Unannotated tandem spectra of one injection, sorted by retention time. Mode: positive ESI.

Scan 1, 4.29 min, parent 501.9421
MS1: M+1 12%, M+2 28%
  136.941 77
  208.014 999
  305.994 41

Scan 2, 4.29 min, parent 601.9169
  136.939 90
  138.943 44
  208.014 999
  210.013 436
  234.922 143
  236.912 105
  305.994 299
  307.988 232
  405.961 57

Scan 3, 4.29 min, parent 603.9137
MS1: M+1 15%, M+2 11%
  112.894 71
  136.943 155
  138.938 168
  138.948 71
  178.876 48
  208.012 999
  209.008 48
  210.015 914
  210.877 48
  211.878 48
  212.007 234
  234.915 356
  235.933 48
  236.914 236
  238.912 71
  263.979 48
  305.994 215
  306.983 48
  307.986 629
  308.849 95
  308.869 48
  309.855 71
  310.004 154
  332.884 48
  333.890 48
  405.964 211
  405.992 71
  407.968 95

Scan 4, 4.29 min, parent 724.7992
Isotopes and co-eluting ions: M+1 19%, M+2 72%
  234.917 274
  332.894 999
  430.868 108

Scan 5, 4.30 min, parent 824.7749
  136.938 56
  234.924 258
  236.912 114
  332.897 999
  334.892 836
  430.874 293
  432.865 403
  528.843 363
  530.852 641
  628.832 60

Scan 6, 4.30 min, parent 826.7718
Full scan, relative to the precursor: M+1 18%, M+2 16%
  138.940 57
  234.924 123
  236.912 184
  332.904 611
  334.892 999
  336.885 286
  374.832 57
  430.859 217
  432.863 401
  434.859 207
  472.794 76
  528.856 76
  530.858 381
  532.832 366
  532.896 104
  570.767 57
  630.796 76
  630.842 57

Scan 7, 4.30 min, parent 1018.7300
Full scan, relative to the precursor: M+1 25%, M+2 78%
  332.889 228
  430.874 172
  528.849 901
  626.818 999
  724.821 100
  822.776 48
  822.813 43

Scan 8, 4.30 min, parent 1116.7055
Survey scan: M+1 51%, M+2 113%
  332.886 178
  332.912 40
  430.848 53
  528.843 395
  626.822 999
  724.817 290
  822.764 271
  920.754 112
  920.788 77
  920.805 70

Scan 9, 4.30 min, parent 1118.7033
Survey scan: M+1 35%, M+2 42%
  234.905 43
  332.889 108
  334.897 65
  430.865 108
  432.854 43
  432.886 43
  528.830 385
  530.839 249
  626.825 706
  628.754 42
  628.825 999
  666.743 43
  724.798 168
  726.801 342
  822.724 43
  822.768 108
  822.801 108
  824.769 333
  862.702 43
  920.737 65
  920.788 43
  922.695 43
  922.746 144
  922.764 142
  922.832 43
  1020.674 65
  1020.710 43

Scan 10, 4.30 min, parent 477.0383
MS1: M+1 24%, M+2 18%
  136.943 73
  208.014 668
  210.021 503
  281.020 999
  281.048 71

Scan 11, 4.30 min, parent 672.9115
  136.936 152
  136.943 102
  178.869 102
  208.014 999
  209.010 102
  210.015 325
  234.920 358
  236.914 152
  281.010 901
  305.979 253
  306.006 203
  307.988 254
  318.955 102
  332.909 102
  377.022 102
  377.058 336
  378.984 307
  379.003 368
  379.063 426
  403.965 102
  405.964 254
  405.995 152
  416.941 102
  475.058 152
  476.934 203
  476.959 152
  477.029 152
  477.051 152

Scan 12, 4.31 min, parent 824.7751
  234.917 233
  236.918 84
  332.891 999
  334.889 593
  430.868 193
  432.877 329
  528.852 204
  530.839 488
  628.821 66

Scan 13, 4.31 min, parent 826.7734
  136.943 62
  138.935 41
  234.913 366
  236.918 175
  238.925 62
  332.904 662
  333.895 62
  334.902 999
  335.890 41
  336.895 537
  372.837 41
  374.832 41
  430.859 103
  430.906 41
  431.887 41
  432.871 403
  434.856 309
  472.812 62
  528.827 62
  528.852 144
  530.851 652
  530.877 323
  532.828 325
  532.851 351
  570.780 62
  628.807 62
  628.832 103
  630.821 103

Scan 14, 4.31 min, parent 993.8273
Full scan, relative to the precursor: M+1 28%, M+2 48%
  208.016 73
  305.986 110
  332.891 231
  334.889 147
  334.912 73
  403.956 438
  403.990 109
  405.970 183
  432.854 73
  432.880 73
  501.952 204
  503.937 280
  503.956 183
  528.830 110
  528.843 183
  528.875 73
  530.839 238
  530.855 146
  530.874 183
  599.931 577
  601.922 756
  626.804 110
  626.828 110
  628.811 183
  697.897 504
  699.888 999
  699.966 144
  737.840 110

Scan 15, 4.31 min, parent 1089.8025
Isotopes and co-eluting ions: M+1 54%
  234.922 41
  305.989 41
  332.891 61
  332.909 61
  403.936 41
  403.982 101
  430.871 61
  501.930 81
  501.974 41
  528.846 145
  599.921 424
  626.818 179
  628.811 61
  697.904 999
  724.787 41
  724.821 41
  795.790 41
  795.861 113
  795.925 60
  893.814 61
  893.843 101
  893.868 101
  991.799 61

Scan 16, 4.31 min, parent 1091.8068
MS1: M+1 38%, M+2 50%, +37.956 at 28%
  208.014 119
  332.891 119
  332.914 119
  403.959 178
  405.975 119
  405.992 119
  430.848 119
  501.949 178
  503.937 119
  528.836 178
  530.842 238
  599.931 515
  600.933 119
  601.919 631
  626.804 119
  626.832 178
  628.832 323
  697.912 737
  698.899 119
  699.907 999
  726.797 178
  795.845 119
  795.877 178
  797.876 296
  797.924 119
  893.868 238
  895.840 178
  895.873 178

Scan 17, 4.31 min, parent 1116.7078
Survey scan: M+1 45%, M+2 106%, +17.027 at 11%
  332.899 83
  430.883 53
  528.852 374
  626.818 999
  724.787 205
  822.776 221
  920.728 102
  920.771 97

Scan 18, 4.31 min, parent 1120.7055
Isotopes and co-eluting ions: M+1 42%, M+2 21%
  332.886 140
  332.902 140
  334.905 93
  432.848 93
  433.866 93
  528.849 233
  528.875 140
  530.832 517
  530.861 339
  532.802 93
  532.861 232
  532.880 93
  626.807 616
  626.864 139
  626.885 185
  628.828 999
  630.810 718
  630.846 450
  726.785 232
  726.816 308
  726.835 140
  726.869 140
  728.798 288
  728.829 140
  824.753 186
  826.739 232
  826.788 232
  924.754 185

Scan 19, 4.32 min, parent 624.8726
  176.862 999
  234.907 999
  330.818 999

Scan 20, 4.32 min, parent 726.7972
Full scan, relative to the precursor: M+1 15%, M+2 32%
  136.943 52
  234.917 437
  236.914 204
  332.894 999
  334.897 858
  430.871 99
  432.862 179
  530.851 93

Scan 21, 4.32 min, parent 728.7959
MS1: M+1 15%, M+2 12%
  136.936 42
  138.941 52
  176.873 42
  234.913 269
  236.914 410
  238.912 73
  332.899 454
  334.894 999
  336.888 426
  372.818 42
  374.826 85
  430.871 56
  432.860 139
  434.835 41
  434.873 120
  530.835 68
  530.858 70
  532.851 68

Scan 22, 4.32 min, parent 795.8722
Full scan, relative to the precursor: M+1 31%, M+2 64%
  208.014 133
  234.924 143
  305.991 312
  332.899 232
  403.965 999
  430.865 55
  430.883 75
  501.949 431
  528.856 70
  599.931 227

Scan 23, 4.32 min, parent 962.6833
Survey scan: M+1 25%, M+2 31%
  234.920 80
  332.897 119
  332.907 80
  374.813 80
  374.845 80
  470.810 199
  470.843 119
  472.773 80
  472.803 222
  568.758 158
  568.788 240
  568.811 118
  569.780 119
  570.773 396
  666.783 385
  666.808 197
  667.792 80
  668.754 999
  764.739 119
  764.762 119
  764.778 80
  766.730 456
  766.753 361
  864.664 80
  864.701 80

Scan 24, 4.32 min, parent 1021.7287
  236.907 171
  332.897 419
  333.882 114
  333.905 171
  334.897 285
  335.890 114
  430.862 322
  430.880 114
  431.857 114
  432.868 228
  432.886 114
  433.845 114
  528.849 739
  529.842 493
  529.893 170
  530.832 745
  531.852 665
  626.828 663
  627.839 813
  628.800 689
  628.832 999
  629.837 871
  629.865 582
  630.842 171
  726.797 171
  727.801 171
  727.835 171
  824.769 228

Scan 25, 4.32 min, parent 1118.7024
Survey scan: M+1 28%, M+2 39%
  332.891 148
  334.899 75
  430.871 75
  432.880 75
  528.823 436
  530.858 381
  626.832 840
  627.832 75
  627.846 93
  628.818 999
  724.798 183
  726.801 280
  822.760 116
  822.833 74
  824.765 459
  920.758 56
  922.751 195
  922.836 93
  1020.737 56
  1020.755 75

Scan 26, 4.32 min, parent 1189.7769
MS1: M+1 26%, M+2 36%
  332.881 183
  332.902 183
  528.833 275
  530.829 183
  530.864 183
  599.893 275
  599.917 183
  601.912 275
  601.936 183
  626.793 183
  626.836 458
  628.818 510
  628.850 183
  628.864 366
  697.867 364
  697.904 901
  699.884 999
  724.809 183
  726.804 183
  795.826 183
  795.897 183
  797.821 183
  797.876 366
  893.839 366
  895.857 560
  895.899 364
  991.825 275
  993.831 456

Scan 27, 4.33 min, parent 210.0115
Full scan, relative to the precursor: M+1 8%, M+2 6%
  40.964 999

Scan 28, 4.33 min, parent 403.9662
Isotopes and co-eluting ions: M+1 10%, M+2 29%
  136.936 57
  208.014 999

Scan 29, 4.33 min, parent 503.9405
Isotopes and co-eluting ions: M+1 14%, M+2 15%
  136.943 110
  138.935 59
  208.012 999
  209.018 47
  210.017 539

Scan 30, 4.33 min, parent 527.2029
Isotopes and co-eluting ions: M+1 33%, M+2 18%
  207.996 500
  208.018 500
  210.005 999

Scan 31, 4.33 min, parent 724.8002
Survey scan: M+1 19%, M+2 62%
  234.920 280
  332.894 999
  430.871 125

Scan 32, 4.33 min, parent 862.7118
  176.869 110
  176.880 110
  234.909 82
  332.897 152
  372.813 356
  372.824 424
  430.863 55
  469.354 55
  470.792 596
  568.778 999
  568.835 107
  604.771 55
  666.725 246
  666.750 240

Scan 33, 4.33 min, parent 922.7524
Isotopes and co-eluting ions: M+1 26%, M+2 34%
  234.918 76
  236.916 69
  332.892 466
  334.889 253
  430.877 363
  432.878 233
  528.846 751
  530.849 999
  626.826 238
  628.836 469
  628.889 42

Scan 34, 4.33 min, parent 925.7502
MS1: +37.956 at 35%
  236.908 216
  332.897 540
  333.885 216
  333.898 433
  334.892 651
  334.910 324
  335.885 216
  336.898 216
  337.900 324
  430.854 216
  431.872 216
  432.851 216
  432.895 216
  433.875 324
  434.859 216
  528.850 324
  529.845 324
  530.816 322
  530.842 669
  531.811 216
  531.820 826
  531.866 896
  532.845 999
  533.851 540
  571.792 216
  628.829 540
  629.827 538
  631.810 324

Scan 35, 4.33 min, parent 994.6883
  234.924 122
  308.857 122
  332.876 122
  332.897 184
  405.973 122
  406.831 122
  430.863 122
  432.872 122
  504.809 609
  528.827 184
  528.863 184
  599.915 306
  600.882 184
  601.895 184
  601.926 245
  602.785 999
  602.896 184
  602.944 245
  626.808 245
  698.889 184
  698.919 184
  699.874 184
  699.911 184
  700.744 304
  700.777 430
  700.811 182
  700.896 243
  798.731 245

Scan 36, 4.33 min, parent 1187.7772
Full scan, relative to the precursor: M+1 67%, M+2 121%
  332.907 112
  332.917 56
  403.937 56
  403.993 56
  430.848 56
  501.940 112
  501.952 56
  528.859 225
  529.826 56
  529.855 56
  599.884 112
  599.904 169
  599.925 280
  626.783 112
  626.836 280
  626.854 112
  697.883 999
  795.818 112
  795.862 225
  795.945 112
  822.793 112
  893.835 434
  962.698 112
  991.813 169
  991.840 224
  1089.781 112
  1089.813 112
  1116.702 112

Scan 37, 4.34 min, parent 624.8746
  176.873 999
  234.924 333
  330.818 333

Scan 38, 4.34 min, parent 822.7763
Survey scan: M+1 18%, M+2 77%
  234.918 169
  332.894 999
  430.877 266
  528.856 464

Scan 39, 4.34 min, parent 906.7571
  234.918 350
  318.859 175
  318.927 175
  332.866 350
  332.881 350
  332.897 175
  332.905 916
  334.884 175
  334.907 524
  416.843 175
  416.884 175
  416.906 175
  430.848 874
  430.886 175
  432.819 175
  432.869 175
  512.850 175
  512.879 524
  514.822 350
  514.864 524
  528.821 524
  528.846 999
  528.863 350
  530.833 350
  612.818 350
  612.856 699
  612.891 874
  626.811 350

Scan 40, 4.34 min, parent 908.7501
  234.905 500
  234.913 250
  234.928 500
  235.912 250
  332.884 999
  334.892 500
  403.968 500
  514.860 749
  516.826 500
  516.849 250
  516.868 250
  528.846 500
  528.872 500
  529.855 500
  530.855 749
  599.911 749
  601.906 250
  612.874 250
  614.813 250
  626.804 250
  628.801 250
  628.854 500
  629.795 250
  697.883 250
  712.844 250
  712.927 250
  795.846 250
  798.707 250

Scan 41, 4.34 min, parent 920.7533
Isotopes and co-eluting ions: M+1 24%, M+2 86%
  234.920 85
  332.892 477
  430.865 218
  528.856 999
  626.818 454

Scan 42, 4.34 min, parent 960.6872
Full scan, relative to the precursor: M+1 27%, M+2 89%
  234.903 61
  332.884 91
  332.907 122
  334.882 61
  372.802 61
  372.832 122
  430.868 61
  470.798 326
  528.837 61
  528.872 61
  568.792 649
  604.767 61
  626.804 61
  666.750 999
  704.778 61
  764.755 570
  862.699 61

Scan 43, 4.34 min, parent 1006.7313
  234.918 666
  332.884 999
  332.910 999
  334.879 333
  403.962 666
  430.871 333
  432.860 333
  514.841 333
  514.889 666
  516.807 333
  528.821 666
  528.840 333
  528.850 333
  529.858 666
  530.820 333
  530.849 666
  530.884 666
  599.918 333
  601.926 333
  602.778 333
  612.780 333
  612.814 333
  612.849 666
  612.874 666
  614.764 333
  628.850 666
  810.869 666
  896.753 666

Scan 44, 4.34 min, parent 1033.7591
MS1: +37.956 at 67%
  372.805 201
  430.854 201
  528.856 201
  543.862 201
  543.885 201
  568.788 201
  626.854 201
  639.861 401
  641.824 401
  641.842 401
  657.869 201
  668.737 401
  668.777 201
  737.821 401
  739.769 401
  739.792 401
  739.804 401
  739.815 999
  739.857 602
  739.892 401
  766.715 201
  835.775 201
  835.803 401
  835.840 401
  835.929 201
  837.779 803
  837.848 999
  837.872 401

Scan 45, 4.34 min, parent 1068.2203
  234.913 250
  332.884 250
  332.899 500
  430.865 500
  430.889 250
  528.824 500
  528.853 999
  529.858 250
  530.842 250
  626.794 250
  626.808 500
  626.829 749
  626.875 250
  627.804 250
  628.801 250
  676.730 250
  774.681 250
  920.729 250
  920.797 250
  921.744 250
  1018.701 250
  1020.702 500

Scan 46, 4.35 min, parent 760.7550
  136.933 500
  172.894 250
  172.922 250
  208.022 500
  234.920 749
  234.933 500
  270.878 250
  305.989 250
  308.820 500
  308.854 250
  332.891 999
  332.917 500
  333.902 250
  334.876 250
  368.835 500
  368.862 999
  368.881 500
  403.965 749
  406.817 749
  466.830 749
  501.936 500
  501.955 500
  504.786 749
  504.799 749
  529.855 500
  564.800 500
  564.827 500
  602.788 500

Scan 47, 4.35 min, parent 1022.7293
  236.912 63
  332.881 159
  334.892 251
  336.890 95
  430.848 63
  430.886 95
  432.860 159
  434.856 63
  528.801 63
  528.846 378
  529.858 95
  530.835 978
  531.833 63
  531.852 95
  532.835 662
  626.815 304
  627.818 63
  628.814 999
  628.836 743
  629.812 63
  629.840 63
  630.835 753
  668.769 63
  726.774 63
  726.797 95
  728.821 127
  824.773 95
  826.812 127

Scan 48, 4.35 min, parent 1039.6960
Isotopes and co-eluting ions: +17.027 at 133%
  136.938 250
  234.900 250
  234.911 250
  332.902 999
  334.912 500
  430.862 250
  430.877 250
  528.827 500
  528.859 749
  528.872 250
  530.839 999
  547.920 250
  626.815 500
  626.857 250
  628.853 250
  645.928 250
  742.703 250
  743.929 250
  745.689 250
  745.712 250
  745.916 250
  745.989 250
  783.934 250
  843.707 250
  843.845 250
  843.952 250
  844.050 250
  962.688 500

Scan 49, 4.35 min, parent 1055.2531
  234.915 250
  332.863 250
  332.902 999
  403.970 500
  405.972 250
  430.862 250
  503.925 250
  528.833 500
  528.853 749
  528.885 250
  529.839 250
  530.822 250
  530.864 500
  564.950 250
  599.893 500
  599.928 250
  599.962 250
  602.771 250
  626.793 500
  626.839 500
  628.811 749
  628.839 500
  697.867 500
  697.901 749
  697.927 250
  699.888 500
  700.758 500
  795.873 500

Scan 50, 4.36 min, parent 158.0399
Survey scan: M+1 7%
  40.961 999
  72.082 41

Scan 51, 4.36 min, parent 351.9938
  112.052 164
  156.041 999

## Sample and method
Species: Homo sapiens
Acquired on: ABI Sciex 6600 TripleTOF
Genotype: circLARP2 knockout
Strain: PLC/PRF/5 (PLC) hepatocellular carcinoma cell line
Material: Cultured cells
This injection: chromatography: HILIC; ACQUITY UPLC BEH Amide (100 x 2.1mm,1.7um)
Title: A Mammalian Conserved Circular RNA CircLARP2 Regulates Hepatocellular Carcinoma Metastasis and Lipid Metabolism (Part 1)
